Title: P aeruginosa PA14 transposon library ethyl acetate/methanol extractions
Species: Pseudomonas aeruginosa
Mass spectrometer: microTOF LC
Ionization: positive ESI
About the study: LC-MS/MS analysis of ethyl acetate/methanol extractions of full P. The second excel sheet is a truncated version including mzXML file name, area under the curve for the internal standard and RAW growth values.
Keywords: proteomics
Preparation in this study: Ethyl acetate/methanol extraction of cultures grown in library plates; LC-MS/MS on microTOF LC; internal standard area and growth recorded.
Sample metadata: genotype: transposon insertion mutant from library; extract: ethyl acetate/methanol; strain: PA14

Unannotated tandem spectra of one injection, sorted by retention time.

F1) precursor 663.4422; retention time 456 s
strong (>30%): 439.1977 495.2600 551.3247 607.3848
medium (5-30%): 307.1068 383.1347 440.2002 496.2670 552.3214 608.3892

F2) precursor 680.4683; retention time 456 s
strong (>30%): 439.1976 495.2612 551.3249 607.3926
medium (5-30%): 383.1414 496.2687 552.3273 608.3978 663.4468 664.4498

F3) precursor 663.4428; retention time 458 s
strong (>30%): 439.1994 495.2610 551.3269
medium (5-30%): 327.0728 383.1388 496.2666 552.3301 553.3268 607.3978 608.3902

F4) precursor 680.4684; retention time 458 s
strong (>30%): 383.1444 439.2026 495.2654 551.3266 607.3956
medium (5-30%): 440.2035 496.2681 552.3324 608.3925 664.4522

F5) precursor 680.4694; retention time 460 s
strong (>30%): 439.2002 495.2678 496.2607 551.3256 607.3906 608.3876 663.4625
medium (5-30%): 440.2081 552.3371 664.4573

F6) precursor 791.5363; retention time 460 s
strong (>30%): 129.1018 130.1567
medium (5-30%): 124.0873 131.1588 496.2690 609.4150
weak (<5%): 495.2428 551.3165 608.4022 686.4173

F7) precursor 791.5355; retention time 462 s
strong (>30%): 129.1035 130.1592
medium (5-30%): 73.0408 122.0961 124.0993 127.1191 130.0999 131.1571 260.1622 334.2470

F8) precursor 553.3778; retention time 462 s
strong (>30%): 313.1837 550.6266
medium (5-30%): 263.2006 298.3417 299.3507 314.1818 315.1820 551.3607 551.4868 551.6537

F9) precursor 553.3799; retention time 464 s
strong (>30%): 313.1794
medium (5-30%): 263.1958 314.1902 315.1703 550.6298 551.6346
weak (<5%): 276.1522 298.3488 311.1559 551.4669

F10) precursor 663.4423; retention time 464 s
strong (>30%): 439.2036 495.2635 496.2648 551.3291 607.3911
medium (5-30%): 327.0732 383.1433 384.1323 552.3494 609.3921

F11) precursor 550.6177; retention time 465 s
strong (>30%): 298.3521 313.1790
medium (5-30%): 263.1944 264.1880 299.3486 314.1848 415.3004 481.2639 534.5998 548.8419

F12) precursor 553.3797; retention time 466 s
strong (>30%): 313.1787 550.6294 551.6339
medium (5-30%): 263.1973 296.3372 298.3436 299.3557 314.1833 496.9959 548.3788
